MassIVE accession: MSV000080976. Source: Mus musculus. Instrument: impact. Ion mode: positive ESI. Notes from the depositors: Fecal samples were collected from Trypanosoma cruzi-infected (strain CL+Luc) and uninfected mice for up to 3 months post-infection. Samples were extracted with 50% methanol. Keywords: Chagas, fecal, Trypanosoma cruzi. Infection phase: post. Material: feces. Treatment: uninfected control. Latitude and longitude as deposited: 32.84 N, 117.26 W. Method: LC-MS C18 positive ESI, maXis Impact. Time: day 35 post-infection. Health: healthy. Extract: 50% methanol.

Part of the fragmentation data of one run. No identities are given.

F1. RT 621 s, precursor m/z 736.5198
(115.083 : 51),
(117.095 : 72),
(157.127 : 51),
(175.136 : 76),
(438.286 : 66),
(447.295 : 61),
(563.370 : 54),
(697.203 : 81),
(717.152 : 62),
(721.486 : 56),
(732.749 : 56),
(732.989 : 60),
(733.243 : 66),
(733.504 : 100)

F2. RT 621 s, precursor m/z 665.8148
(117.095 : 21),
(388.243 : 16),
(389.252 : 27),
(409.268 : 18),
(438.293 : 19),
(446.289 : 18),
(447.291 : 23),
(475.306 : 25),
(505.336 : 17),
(662.950 : 78),
(663.200 : 98),
(663.448 : 100),
(663.702 : 51),
(663.949 : 33)

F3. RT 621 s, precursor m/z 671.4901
(117.095 : 19),
(175.134 : 17),
(233.179 : 15),
(389.254 : 25),
(417.267 : 16),
(447.296 : 25),
(505.338 : 20),
(563.381 : 18),
(621.416 : 24),
(667.782 : 38),
(668.113 : 100),
(668.447 : 87),
(668.785 : 35),
(669.118 : 15)

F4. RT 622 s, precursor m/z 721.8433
(99.082 : 37),
(117.095 : 65),
(157.125 : 37),
(175.134 : 49),
(389.252 : 38),
(419.265 : 47),
(446.280 : 37),
(447.289 : 40),
(709.469 : 47),
(718.972 : 56),
(719.224 : 95),
(719.474 : 100),
(719.723 : 47),
(719.978 : 38)

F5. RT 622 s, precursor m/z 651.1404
(117.095 : 41),
(361.222 : 25),
(366.233 : 24),
(389.253 : 22),
(395.253 : 36),
(409.267 : 30),
(419.261 : 36),
(424.273 : 40),
(447.295 : 29),
(453.295 : 40),
(482.317 : 29),
(505.334 : 26),
(540.358 : 25),
(649.425 : 100)

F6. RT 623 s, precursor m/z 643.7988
(87.049 : 18),
(108.089 : 33),
(115.079 : 19),
(117.096 : 31),
(175.135 : 25),
(233.178 : 16),
(447.292 : 23),
(505.337 : 17),
(563.373 : 14),
(640.934 : 46),
(641.187 : 100),
(641.435 : 65),
(641.684 : 43),
(641.936 : 23)

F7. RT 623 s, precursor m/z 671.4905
(117.096 : 12),
(380.247 : 15),
(389.248 : 9),
(409.266 : 8),
(447.296 : 10),
(475.312 : 13),
(505.333 : 13),
(621.419 : 9),
(637.409 : 10),
(667.778 : 34),
(668.113 : 100),
(668.450 : 76),
(668.782 : 31),
(669.114 : 14)

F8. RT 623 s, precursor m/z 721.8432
(87.049 : 74),
(117.095 : 97),
(157.126 : 100),
(175.137 : 91),
(233.177 : 91),
(417.256 : 69),
(432.270 : 83),
(447.288 : 73),
(468.303 : 87),
(505.334 : 68),
(519.331 : 72),
(621.422 : 73),
(718.974 : 63),
(719.222 : 66)

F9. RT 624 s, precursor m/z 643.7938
(108.088 : 17),
(117.096 : 33),
(175.137 : 22),
(313.202 : 16),
(447.294 : 24),
(491.318 : 16),
(505.333 : 16),
(563.375 : 18),
(621.420 : 16),
(640.932 : 61),
(641.184 : 100),
(641.439 : 93),
(641.686 : 57),
(641.937 : 25)

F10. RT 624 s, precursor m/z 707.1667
(87.049 : 38),
(108.091 : 52),
(175.136 : 50),
(389.251 : 32),
(446.286 : 35),
(482.311 : 32),
(686.458 : 34),
(686.704 : 35),
(687.461 : 50),
(704.202 : 35),
(704.466 : 42),
(704.703 : 37),
(704.812 : 37),
(705.494 : 100)

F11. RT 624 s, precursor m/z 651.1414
(117.096 : 36),
(175.136 : 42),
(380.248 : 41),
(395.257 : 36),
(424.272 : 51),
(438.291 : 33),
(447.291 : 69),
(453.296 : 53),
(453.799 : 40),
(467.308 : 37),
(482.316 : 44),
(505.337 : 35),
(540.362 : 33),
(649.422 : 100)

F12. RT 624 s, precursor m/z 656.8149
(117.094 : 33),
(409.266 : 35),
(419.262 : 31),
(424.268 : 32),
(438.290 : 38),
(447.299 : 48),
(505.330 : 41),
(563.377 : 45),
(621.423 : 38),
(651.429 : 34),
(653.180 : 39),
(653.435 : 100),
(653.686 : 44),
(653.774 : 66)

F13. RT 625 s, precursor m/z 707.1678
(117.096 : 100),
(233.178 : 73),
(313.201 : 62),
(389.255 : 58),
(419.263 : 62),
(424.274 : 60),
(439.282 : 82),
(447.294 : 83),
(467.310 : 60),
(468.303 : 56),
(621.413 : 61),
(679.459 : 81),
(704.209 : 57),
(705.494 : 92)

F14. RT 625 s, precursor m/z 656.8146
(117.095 : 34),
(313.204 : 26),
(351.229 : 22),
(409.268 : 33),
(447.299 : 43),
(453.294 : 24),
(621.417 : 30),
(651.432 : 35),
(653.186 : 56),
(653.436 : 100),
(653.682 : 69),
(653.771 : 49),
(654.115 : 29),
(654.444 : 27)

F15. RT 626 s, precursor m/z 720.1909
(117.095 : 12),
(175.136 : 9),
(389.252 : 9),
(432.275 : 9),
(447.293 : 9),
(461.290 : 8),
(505.333 : 10),
(519.335 : 9),
(563.375 : 10),
(716.479 : 77),
(716.810 : 100),
(717.147 : 75),
(717.483 : 25),
(717.818 : 15)

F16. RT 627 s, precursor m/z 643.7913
(117.095 : 17),
(389.254 : 19),
(447.296 : 35),
(460.302 : 18),
(491.318 : 16),
(505.337 : 20),
(563.374 : 16),
(621.421 : 26),
(640.935 : 69),
(641.186 : 100),
(641.438 : 89),
(641.690 : 46),
(641.931 : 50),
(642.179 : 50)

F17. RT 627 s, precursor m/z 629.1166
(108.090 : 17),
(117.095 : 24),
(157.125 : 24),
(175.135 : 28),
(371.239 : 21),
(380.250 : 24),
(389.254 : 32),
(409.267 : 23),
(447.297 : 45),
(496.333 : 17),
(505.335 : 24),
(563.379 : 18),
(621.424 : 30),
(627.416 : 100)

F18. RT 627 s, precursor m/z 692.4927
(117.094 : 21),
(447.295 : 32),
(467.310 : 21),
(505.339 : 20),
(533.352 : 23),
(563.381 : 22),
(673.123 : 26),
(675.202 : 38),
(675.446 : 30),
(688.717 : 33),
(688.970 : 100),
(689.220 : 71),
(689.468 : 59),
(689.713 : 24)

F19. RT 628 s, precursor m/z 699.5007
(117.096 : 43),
(175.138 : 39),
(380.250 : 51),
(381.240 : 38),
(389.253 : 38),
(410.262 : 44),
(447.297 : 63),
(468.305 : 44),
(526.352 : 38),
(643.442 : 43),
(643.781 : 53),
(696.966 : 58),
(697.210 : 100),
(697.464 : 100)

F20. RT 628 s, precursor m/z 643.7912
(117.094 : 24),
(389.254 : 22),
(433.281 : 24),
(447.293 : 21),
(505.335 : 20),
(563.378 : 21),
(607.410 : 22),
(621.420 : 20),
(640.934 : 58),
(641.186 : 99),
(641.435 : 89),
(641.686 : 50),
(641.928 : 76),
(642.177 : 100)

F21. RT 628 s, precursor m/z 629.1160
(108.091 : 32),
(117.094 : 39),
(175.137 : 39),
(371.239 : 39),
(380.252 : 44),
(389.253 : 66),
(409.271 : 32),
(438.287 : 49),
(447.297 : 100),
(496.330 : 47),
(505.335 : 58),
(563.376 : 88),
(621.419 : 43),
(627.415 : 82)

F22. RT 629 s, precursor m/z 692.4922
(117.095 : 35),
(175.136 : 28),
(388.243 : 22),
(409.266 : 27),
(417.265 : 22),
(447.293 : 33),
(475.308 : 26),
(505.334 : 21),
(621.424 : 21),
(679.455 : 24),
(688.711 : 24),
(688.967 : 100),
(689.216 : 67),
(689.465 : 53)

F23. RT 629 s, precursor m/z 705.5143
(117.096 : 16),
(175.136 : 13),
(389.252 : 15),
(439.278 : 17),
(447.296 : 13),
(468.302 : 14),
(497.318 : 17),
(505.337 : 13),
(563.373 : 15),
(679.460 : 15),
(701.803 : 62),
(702.138 : 100),
(702.471 : 79),
(702.809 : 32)

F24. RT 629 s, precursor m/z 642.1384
(380.247 : 62),
(389.252 : 100),
(409.270 : 61),
(447.293 : 84),
(460.302 : 73),
(518.345 : 61),
(549.363 : 61),
(563.376 : 83),
(621.419 : 90),
(638.674 : 92),
(638.765 : 98),
(638.922 : 81),
(639.108 : 83),
(639.429 : 75)

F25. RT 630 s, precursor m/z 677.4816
(87.048 : 9),
(108.090 : 14),
(117.094 : 10),
(175.137 : 18),
(361.219 : 9),
(563.371 : 15),
(673.961 : 12),
(674.203 : 11),
(674.455 : 18),
(674.942 : 64),
(675.193 : 94),
(675.446 : 100),
(675.694 : 55),
(675.954 : 24)

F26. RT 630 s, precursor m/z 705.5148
(117.095 : 17),
(175.136 : 13),
(389.249 : 16),
(409.268 : 16),
(410.263 : 14),
(447.297 : 21),
(468.300 : 14),
(505.334 : 14),
(526.350 : 13),
(563.378 : 17),
(701.805 : 62),
(702.137 : 100),
(702.471 : 87),
(702.799 : 26)

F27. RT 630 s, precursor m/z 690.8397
(117.096 : 13),
(389.252 : 12),
(446.290 : 16),
(447.291 : 16),
(475.307 : 13),
(563.376 : 15),
(679.456 : 14),
(687.122 : 13),
(687.459 : 28),
(687.797 : 34),
(688.463 : 68),
(688.716 : 100),
(688.965 : 77),
(689.215 : 53)

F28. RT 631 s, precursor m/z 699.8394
(380.250 : 50),
(389.252 : 45),
(409.264 : 48),
(410.259 : 67),
(439.281 : 42),
(447.296 : 50),
(467.308 : 42),
(468.299 : 41),
(497.321 : 50),
(677.457 : 67),
(677.799 : 76),
(678.127 : 52),
(678.471 : 41),
(697.458 : 100)

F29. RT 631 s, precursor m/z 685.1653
(117.094 : 65),
(313.200 : 52),
(351.227 : 51),
(388.244 : 77),
(389.251 : 83),
(409.268 : 66),
(417.268 : 69),
(446.287 : 84),
(447.292 : 85),
(467.312 : 58),
(475.308 : 100),
(504.328 : 62),
(682.791 : 57),
(683.472 : 67)

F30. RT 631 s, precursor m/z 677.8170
(87.049 : 24),
(99.085 : 18),
(117.095 : 18),
(389.251 : 17),
(419.263 : 20),
(424.273 : 20),
(447.295 : 24),
(477.307 : 20),
(505.333 : 25),
(674.944 : 77),
(675.192 : 100),
(675.450 : 85),
(675.698 : 50),
(675.946 : 27)

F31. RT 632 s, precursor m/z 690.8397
(186.127 : 16),
(389.252 : 14),
(438.287 : 17),
(447.296 : 17),
(505.338 : 14),
(621.418 : 15),
(687.129 : 30),
(687.462 : 33),
(687.796 : 40),
(688.130 : 22),
(688.465 : 70),
(688.715 : 100),
(688.963 : 73),
(689.217 : 46)

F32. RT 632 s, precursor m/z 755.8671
(108.089 : 65),
(117.094 : 100),
(424.271 : 52),
(439.284 : 61),
(446.286 : 61),
(453.294 : 65),
(468.306 : 77),
(482.313 : 57),
(525.342 : 53),
(541.346 : 56),
(706.814 : 82),
(711.466 : 54),
(711.978 : 97),
(753.491 : 78)

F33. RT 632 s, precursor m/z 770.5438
(108.090 : 60),
(115.081 : 50),
(117.094 : 72),
(133.089 : 57),
(175.136 : 100),
(389.259 : 57),
(438.291 : 61),
(447.290 : 71),
(505.333 : 76),
(563.371 : 55),
(692.143 : 53),
(737.499 : 59),
(755.506 : 57),
(769.013 : 64)

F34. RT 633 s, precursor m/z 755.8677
(99.084 : 80),
(117.096 : 100),
(133.090 : 62),
(175.137 : 66),
(380.245 : 58),
(410.265 : 59),
(439.282 : 78),
(446.289 : 70),
(454.281 : 75),
(505.338 : 64),
(563.378 : 59),
(677.457 : 60),
(678.133 : 71),
(753.521 : 63)

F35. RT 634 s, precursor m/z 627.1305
(117.095 : 62),
(313.201 : 48),
(380.247 : 52),
(389.254 : 91),
(409.271 : 72),
(438.290 : 49),
(447.294 : 100),
(467.311 : 47),
(496.331 : 68),
(505.337 : 90),
(563.376 : 63),
(621.420 : 74),
(624.091 : 43),
(624.431 : 45)

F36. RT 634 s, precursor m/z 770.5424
(99.082 : 52),
(117.096 : 100),
(157.128 : 78),
(175.136 : 51),
(380.247 : 56),
(389.254 : 71),
(409.269 : 65),
(447.291 : 71),
(505.330 : 83),
(563.367 : 54),
(621.417 : 50),
(737.501 : 56),
(755.847 : 56),
(769.024 : 50)

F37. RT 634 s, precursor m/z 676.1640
(117.094 : 69),
(424.276 : 49),
(438.288 : 45),
(447.296 : 56),
(453.299 : 44),
(467.308 : 48),
(511.344 : 38),
(621.422 : 65),
(672.790 : 53),
(673.125 : 90),
(673.459 : 75),
(673.715 : 100),
(673.959 : 72),
(674.213 : 44)

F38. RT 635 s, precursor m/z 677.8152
(117.095 : 48),
(389.253 : 57),
(409.272 : 44),
(424.271 : 49),
(438.291 : 50),
(447.297 : 57),
(453.298 : 42),
(477.308 : 45),
(482.317 : 49),
(621.418 : 44),
(674.946 : 85),
(675.195 : 91),
(675.446 : 100),
(675.695 : 42)

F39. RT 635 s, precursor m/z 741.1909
(99.086 : 48),
(117.094 : 100),
(175.136 : 57),
(409.269 : 62),
(424.273 : 56),
(467.296 : 47),
(504.335 : 48),
(505.344 : 67),
(692.808 : 53),
(721.812 : 58),
(722.160 : 57),
(726.484 : 48),
(737.502 : 71),
(739.493 : 47)

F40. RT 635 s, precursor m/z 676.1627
(117.096 : 70),
(389.252 : 77),
(395.251 : 70),
(424.276 : 82),
(438.286 : 71),
(447.294 : 77),
(453.296 : 70),
(482.317 : 91),
(621.417 : 77),
(672.780 : 71),
(673.126 : 73),
(673.460 : 91),
(673.711 : 82),
(673.958 : 100)

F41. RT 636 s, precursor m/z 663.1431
(99.085 : 44),
(108.091 : 39),
(117.092 : 42),
(389.250 : 59),
(409.267 : 37),
(447.292 : 36),
(460.301 : 49),
(467.309 : 33),
(505.335 : 49),
(563.373 : 39),
(621.415 : 34),
(643.766 : 38),
(660.174 : 37),
(661.466 : 100)

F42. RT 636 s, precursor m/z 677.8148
(117.095 : 70),
(395.251 : 59),
(424.272 : 60),
(447.294 : 77),
(453.298 : 80),
(482.318 : 59),
(505.333 : 65),
(563.373 : 62),
(621.415 : 60),
(651.429 : 81),
(674.950 : 72),
(675.194 : 94),
(675.445 : 100),
(675.697 : 65)

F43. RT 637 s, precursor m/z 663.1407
(117.095 : 99),
(157.127 : 49),
(375.243 : 46),
(389.253 : 81),
(409.267 : 65),
(438.288 : 53),
(447.294 : 64),
(460.301 : 56),
(489.322 : 59),
(491.319 : 49),
(505.332 : 47),
(563.373 : 51),
(607.401 : 45),
(661.464 : 100)

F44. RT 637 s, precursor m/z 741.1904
(115.078 : 50),
(117.095 : 53),
(151.089 : 55),
(175.136 : 57),
(380.245 : 53),
(389.249 : 100),
(438.294 : 58),
(447.294 : 65),
(505.325 : 55),
(519.336 : 56),
(700.707 : 66),
(726.496 : 55),
(737.495 : 78),
(738.502 : 70)

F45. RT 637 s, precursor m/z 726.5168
(233.180 : 54),
(447.293 : 56),
(453.293 : 76),
(677.473 : 61),
(677.788 : 55),
(679.456 : 64),
(706.811 : 65),
(707.144 : 72),
(709.469 : 57),
(722.971 : 83),
(723.230 : 72),
(723.485 : 100),
(723.970 : 62),
(724.994 : 98)

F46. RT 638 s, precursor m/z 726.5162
(99.086 : 75),
(117.095 : 63),
(409.266 : 60),
(447.292 : 81),
(468.306 : 64),
(497.323 : 85),
(505.343 : 97),
(563.383 : 61),
(621.424 : 74),
(723.226 : 62),
(723.478 : 88),
(724.487 : 61),
(724.752 : 63),
(724.989 : 100)

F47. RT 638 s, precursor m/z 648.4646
(108.091 : 41),
(117.094 : 40),
(137.110 : 40),
(175.138 : 46),
(380.248 : 57),
(438.286 : 57),
(447.297 : 60),
(467.312 : 52),
(505.335 : 78),
(563.379 : 42),
(621.413 : 52),
(628.756 : 99),
(629.091 : 100),
(629.434 : 51)

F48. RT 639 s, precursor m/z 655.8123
(117.096 : 23),
(389.252 : 23),
(402.259 : 21),
(409.271 : 29),
(409.768 : 20),
(431.281 : 31),
(438.290 : 22),
(447.295 : 25),
(460.307 : 20),
(489.320 : 30),
(652.930 : 70),
(653.181 : 100),
(653.433 : 89),
(653.680 : 44)

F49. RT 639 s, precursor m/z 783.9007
(409.272 : 20),
(438.286 : 19),
(438.793 : 16),
(447.293 : 20),
(467.311 : 32),
(496.331 : 16),
(679.454 : 19),
(726.155 : 94),
(726.494 : 100),
(726.832 : 52),
(727.162 : 42),
(740.829 : 21),
(741.168 : 16),
(755.845 : 18)

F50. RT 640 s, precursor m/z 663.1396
(313.201 : 78),
(389.253 : 97),
(409.268 : 77),
(431.785 : 89),
(433.279 : 76),
(438.292 : 73),
(447.292 : 82),
(460.305 : 100),
(489.322 : 74),
(505.335 : 89),
(563.379 : 84),
(621.420 : 98)

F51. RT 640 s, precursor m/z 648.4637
(117.096 : 55),
(175.136 : 53),
(313.203 : 56),
(380.248 : 60),
(389.254 : 95),
(409.269 : 100),
(438.287 : 77),
(447.300 : 81),
(467.310 : 70),
(496.335 : 50),
(505.337 : 96),
(525.353 : 46),
(563.378 : 69),
(621.419 : 62)

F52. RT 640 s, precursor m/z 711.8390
(99.085 : 25),
(117.095 : 26),
(157.125 : 18),
(417.265 : 18),
(447.293 : 27),
(475.314 : 21),
(504.330 : 20),
(505.332 : 23),
(563.381 : 19),
(692.471 : 22),
(692.807 : 22),
(695.459 : 23),
(709.983 : 68),
(710.235 : 100)

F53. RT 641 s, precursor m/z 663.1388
(117.095 : 64),
(375.238 : 61),
(402.263 : 60),
(431.282 : 100),
(438.289 : 80),
(447.292 : 98),
(460.305 : 98),
(489.325 : 74),
(505.337 : 84),
(607.401 : 65),
(621.419 : 89)

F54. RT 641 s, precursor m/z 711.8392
(99.086 : 32),
(117.095 : 30),
(175.134 : 26),
(389.254 : 29),
(417.268 : 35),
(447.297 : 39),
(504.328 : 35),
(505.337 : 30),
(563.380 : 44),
(663.123 : 28),
(692.138 : 27),
(695.466 : 25),
(709.986 : 61),
(710.237 : 100)

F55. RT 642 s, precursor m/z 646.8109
(117.095 : 50),
(175.137 : 54),
(380.255 : 69),
(389.257 : 85),
(409.272 : 83),
(438.290 : 95),
(447.300 : 98),
(467.312 : 65),
(496.334 : 57),
(505.337 : 98),
(563.375 : 80),
(621.420 : 100),
(643.442 : 62),
(643.774 : 98)

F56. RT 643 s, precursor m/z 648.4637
(380.251 : 41),
(389.253 : 68),
(409.271 : 57),
(438.292 : 62),
(447.296 : 86),
(467.314 : 61),
(496.335 : 47),
(505.337 : 56),
(563.378 : 48),
(621.421 : 65),
(645.432 : 77),
(645.679 : 100),
(645.931 : 68),
(646.182 : 52)

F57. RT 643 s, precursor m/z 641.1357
(117.096 : 48),
(351.228 : 41),
(371.246 : 43),
(380.249 : 68),
(389.254 : 66),
(409.270 : 80),
(409.770 : 39),
(438.291 : 100),
(447.296 : 80),
(467.313 : 93),
(467.814 : 51),
(496.334 : 65),
(505.340 : 46),
(525.354 : 43)

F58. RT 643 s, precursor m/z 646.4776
(117.096 : 60),
(380.250 : 64),
(389.256 : 95),
(409.272 : 71),
(409.774 : 62),
(438.291 : 81),
(447.297 : 99),
(467.312 : 61),
(496.334 : 62),
(505.339 : 85),
(563.377 : 100),
(621.427 : 97),
(643.439 : 72),
(643.775 : 62)

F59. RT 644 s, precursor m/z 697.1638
(117.096 : 54),
(175.137 : 67),
(389.256 : 68),
(424.274 : 57),
(447.295 : 57),
(453.296 : 80),
(656.437 : 49),
(677.468 : 52),
(677.806 : 51),
(677.958 : 56),
(678.453 : 57),
(678.710 : 100),
(679.456 : 48),
(694.457 : 54)

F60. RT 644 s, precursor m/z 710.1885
(117.096 : 35),
(389.249 : 40),
(417.265 : 27),
(446.290 : 30),
(447.298 : 45),
(475.314 : 38),
(505.340 : 28),
(563.381 : 30),
(621.422 : 27),
(706.476 : 60),
(706.810 : 95),
(707.147 : 100),
(707.481 : 45),
(707.819 : 30)

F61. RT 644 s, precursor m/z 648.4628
(389.253 : 34),
(409.270 : 25),
(438.290 : 30),
(447.294 : 40),
(467.312 : 27),
(496.333 : 23),
(505.335 : 34),
(563.377 : 26),
(621.419 : 32),
(645.429 : 78),
(645.680 : 100),
(645.930 : 87),
(646.180 : 37),
(646.430 : 27)

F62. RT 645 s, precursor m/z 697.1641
(117.096 : 65),
(175.137 : 65),
(389.252 : 72),
(447.296 : 80),
(453.294 : 79),
(453.800 : 63),
(467.311 : 66),
(496.334 : 69),
(505.332 : 72),
(621.422 : 66),
(648.106 : 79),
(677.465 : 71),
(678.695 : 68),
(679.461 : 100)

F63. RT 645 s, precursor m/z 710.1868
(117.095 : 22),
(389.254 : 33),
(438.292 : 21),
(446.288 : 36),
(447.295 : 35),
(475.309 : 22),
(505.333 : 29),
(563.376 : 22),
(621.419 : 21),
(706.474 : 69),
(706.810 : 100),
(707.145 : 72),
(707.482 : 47),
(707.822 : 23)

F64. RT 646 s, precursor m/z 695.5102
(380.247 : 40),
(389.254 : 45),
(409.270 : 45),
(438.286 : 40),
(447.299 : 51),
(453.793 : 42),
(482.320 : 60),
(505.340 : 46),
(621.426 : 40),
(679.460 : 70),
(692.143 : 61),
(692.470 : 100),
(692.798 : 64),
(693.465 : 41)

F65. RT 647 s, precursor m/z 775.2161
(117.096 : 51),
(157.126 : 50),
(438.290 : 84),
(438.788 : 58),
(447.292 : 61),
(467.310 : 55),
(496.330 : 80),
(525.355 : 100),
(599.382 : 56),
(696.806 : 64),
(697.149 : 61),
(697.480 : 67),
(711.478 : 57),
(772.770 : 55)

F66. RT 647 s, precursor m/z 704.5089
(388.246 : 43),
(389.255 : 43),
(417.266 : 57),
(438.291 : 50),
(446.287 : 45),
(447.294 : 52),
(463.288 : 39),
(504.332 : 64),
(648.113 : 66),
(648.448 : 100),
(648.779 : 45),
(682.129 : 38),
(682.472 : 55),
(682.796 : 44)

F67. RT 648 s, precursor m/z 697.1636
(175.137 : 63),
(366.234 : 58),
(380.248 : 57),
(389.256 : 83),
(409.269 : 56),
(424.273 : 78),
(438.289 : 89),
(447.295 : 84),
(453.295 : 69),
(496.330 : 64),
(505.339 : 100),
(540.361 : 67),
(563.372 : 59),
(679.463 : 73)

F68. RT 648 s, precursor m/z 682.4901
(99.085 : 18),
(117.097 : 20),
(389.251 : 16),
(447.304 : 17),
(460.299 : 21),
(662.783 : 16),
(663.121 : 35),
(667.448 : 17),
(667.698 : 18),
(678.693 : 25),
(678.951 : 100),
(679.196 : 38),
(679.457 : 91),
(680.468 : 27)

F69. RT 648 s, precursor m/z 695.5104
(117.095 : 40),
(389.251 : 67),
(409.271 : 50),
(424.273 : 63),
(438.288 : 57),
(447.296 : 54),
(467.317 : 43),
(482.317 : 48),
(569.381 : 41),
(679.461 : 54),
(692.471 : 68),
(692.951 : 56),
(693.213 : 99),
(693.463 : 100)

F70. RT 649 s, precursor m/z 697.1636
(117.094 : 72),
(389.252 : 89),
(409.269 : 76),
(419.264 : 58),
(424.269 : 64),
(438.288 : 58),
(447.294 : 94),
(453.297 : 100),
(482.318 : 59),
(505.334 : 73),
(540.358 : 63),
(651.429 : 58),
(679.459 : 79),
(693.712 : 77)

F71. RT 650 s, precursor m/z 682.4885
(389.254 : 51),
(431.787 : 35),
(433.276 : 31),
(438.287 : 47),
(447.296 : 39),
(460.304 : 49),
(496.336 : 34),
(563.377 : 35),
(621.419 : 42),
(667.450 : 36),
(678.947 : 95),
(679.199 : 88),
(679.457 : 100),
(680.470 : 40)

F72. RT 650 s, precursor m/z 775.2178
(117.094 : 66),
(380.248 : 67),
(425.266 : 72),
(438.293 : 71),
(460.300 : 67),
(541.346 : 60),
(554.376 : 61),
(621.414 : 59),
(696.807 : 100),
(697.142 : 92),
(697.474 : 63),
(745.837 : 59),
(760.177 : 85),
(760.512 : 97)

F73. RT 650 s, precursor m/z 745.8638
(89.064 : 40),
(157.126 : 35),
(395.262 : 50),
(424.279 : 45),
(482.309 : 37),
(526.336 : 42),
(696.807 : 87),
(697.144 : 89),
(697.481 : 63),
(725.239 : 35),
(726.163 : 48),
(726.493 : 100),
(726.833 : 39),
(742.172 : 37)

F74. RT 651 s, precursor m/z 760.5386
(447.293 : 43),
(467.304 : 40),
(497.826 : 39),
(548.357 : 51),
(682.472 : 42),
(697.137 : 51),
(737.505 : 42),
(745.509 : 41),
(745.853 : 51),
(757.510 : 57),
(757.772 : 55),
(758.018 : 82),
(758.263 : 100),
(758.520 : 49)

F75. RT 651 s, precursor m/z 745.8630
(117.093 : 56),
(186.127 : 61),
(409.266 : 51),
(438.288 : 61),
(447.297 : 77),
(497.320 : 58),
(526.344 : 64),
(682.469 : 95),
(696.811 : 71),
(697.154 : 100),
(697.481 : 55),
(704.209 : 58),
(725.494 : 52),
(726.490 : 80)

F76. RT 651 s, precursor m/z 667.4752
(117.095 : 33),
(175.136 : 32),
(351.225 : 32),
(389.250 : 52),
(409.272 : 43),
(438.293 : 43),
(447.290 : 41),
(467.310 : 29),
(563.378 : 29),
(648.112 : 100),
(648.443 : 83),
(648.782 : 44),
(664.122 : 29),
(664.459 : 36)

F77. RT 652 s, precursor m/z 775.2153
(117.095 : 57),
(380.246 : 58),
(409.270 : 53),
(438.290 : 67),
(467.312 : 48),
(490.324 : 47),
(696.808 : 67),
(697.141 : 42),
(745.499 : 50),
(745.837 : 96),
(746.184 : 50),
(760.174 : 74),
(760.513 : 100),
(773.506 : 47)

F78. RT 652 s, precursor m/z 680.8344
(402.260 : 10),
(409.271 : 11),
(431.282 : 10),
(460.300 : 10),
(621.420 : 13),
(677.459 : 62),
(677.710 : 100),
(677.796 : 18),
(677.958 : 87),
(678.211 : 58),
(678.454 : 50),
(678.702 : 37),
(678.948 : 22),
(679.201 : 14)

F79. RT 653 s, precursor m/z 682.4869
(117.095 : 43),
(389.255 : 49),
(409.268 : 48),
(433.279 : 42),
(438.286 : 51),
(447.298 : 78),
(460.304 : 66),
(467.315 : 49),
(489.320 : 48),
(491.316 : 42),
(505.337 : 52),
(621.424 : 42),
(678.951 : 57),
(679.458 : 100)

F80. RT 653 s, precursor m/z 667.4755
(117.096 : 60),
(389.254 : 85),
(409.270 : 60),
(438.286 : 82),
(447.291 : 96),
(467.815 : 69),
(496.332 : 87),
(505.336 : 83),
(525.356 : 52),
(563.384 : 82),
(621.421 : 60),
(648.108 : 95),
(648.449 : 100),
(648.781 : 59)

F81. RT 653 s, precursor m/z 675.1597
(175.136 : 50),
(380.246 : 55),
(389.255 : 49),
(402.264 : 56),
(409.271 : 70),
(431.284 : 100),
(433.277 : 47),
(438.293 : 51),
(447.298 : 55),
(460.305 : 83),
(467.312 : 71),
(489.319 : 51),
(496.326 : 56),
(518.343 : 57)

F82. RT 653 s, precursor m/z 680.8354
(117.095 : 11),
(380.247 : 10),
(402.263 : 14),
(409.273 : 10),
(460.304 : 18),
(621.419 : 11),
(677.460 : 57),
(677.709 : 100),
(677.795 : 11),
(677.961 : 81),
(678.212 : 52),
(678.458 : 42),
(678.707 : 22),
(678.943 : 15)

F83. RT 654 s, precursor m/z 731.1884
(388.249 : 48),
(405.251 : 56),
(475.307 : 50),
(682.134 : 97),
(682.470 : 100),
(682.805 : 81),
(695.454 : 43),
(711.489 : 63),
(711.818 : 72),
(714.236 : 59),
(715.222 : 63),
(715.485 : 50),
(727.494 : 48),
(728.500 : 50)

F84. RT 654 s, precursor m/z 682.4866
(117.095 : 54),
(380.249 : 61),
(409.267 : 52),
(431.282 : 51),
(438.291 : 71),
(447.294 : 56),
(460.305 : 56),
(489.325 : 67),
(491.323 : 51),
(505.337 : 64),
(607.404 : 55),
(665.444 : 51),
(679.460 : 100),
(680.462 : 53)

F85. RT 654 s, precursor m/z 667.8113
(175.135 : 47),
(313.203 : 49),
(351.224 : 45),
(380.249 : 59),
(389.253 : 57),
(409.268 : 58),
(438.291 : 83),
(447.294 : 100),
(467.311 : 92),
(496.335 : 46),
(505.341 : 50),
(554.374 : 54),
(563.377 : 72),
(621.421 : 65)

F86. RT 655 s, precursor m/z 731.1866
(117.094 : 79),
(389.248 : 49),
(409.271 : 75),
(417.268 : 58),
(446.290 : 59),
(447.291 : 48),
(475.318 : 58),
(505.333 : 54),
(621.419 : 54),
(679.460 : 49),
(682.135 : 73),
(682.464 : 100),
(713.980 : 51),
(728.998 : 48)

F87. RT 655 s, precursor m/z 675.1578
(373.244 : 50),
(380.247 : 58),
(389.251 : 50),
(402.263 : 43),
(409.268 : 70),
(409.773 : 43),
(431.281 : 72),
(438.292 : 59),
(447.294 : 53),
(460.308 : 72),
(467.314 : 39),
(489.326 : 46),
(518.346 : 46),
(671.695 : 100)

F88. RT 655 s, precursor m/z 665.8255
(117.095 : 52),
(380.250 : 55),
(389.254 : 66),
(409.271 : 75),
(438.291 : 86),
(447.292 : 100),
(467.311 : 61),
(525.347 : 54),
(621.421 : 62),
(662.702 : 72),
(662.785 : 95),
(663.117 : 78),
(663.203 : 58),
(663.452 : 97)

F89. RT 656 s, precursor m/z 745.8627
(389.254 : 67),
(410.259 : 53),
(439.283 : 60),
(447.293 : 76),
(467.808 : 53),
(468.300 : 63),
(497.321 : 100),
(497.819 : 52),
(505.335 : 69),
(526.345 : 56),
(555.361 : 62),
(555.862 : 48),
(563.377 : 67),
(731.159 : 79)

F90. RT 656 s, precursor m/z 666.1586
(380.248 : 72),
(389.252 : 58),
(409.270 : 67),
(438.291 : 92),
(447.292 : 93),
(467.308 : 70),
(496.332 : 53),
(496.834 : 47),
(505.335 : 70),
(525.353 : 64),
(563.376 : 51),
(621.416 : 100),
(663.116 : 54),
(663.445 : 67)

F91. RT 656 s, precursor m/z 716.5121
(447.298 : 12),
(667.452 : 10),
(667.801 : 18),
(696.805 : 23),
(697.139 : 35),
(697.473 : 14),
(697.812 : 10),
(712.817 : 11),
(713.980 : 68),
(714.169 : 9),
(714.232 : 100),
(714.484 : 63),
(714.737 : 35),
(714.979 : 62)
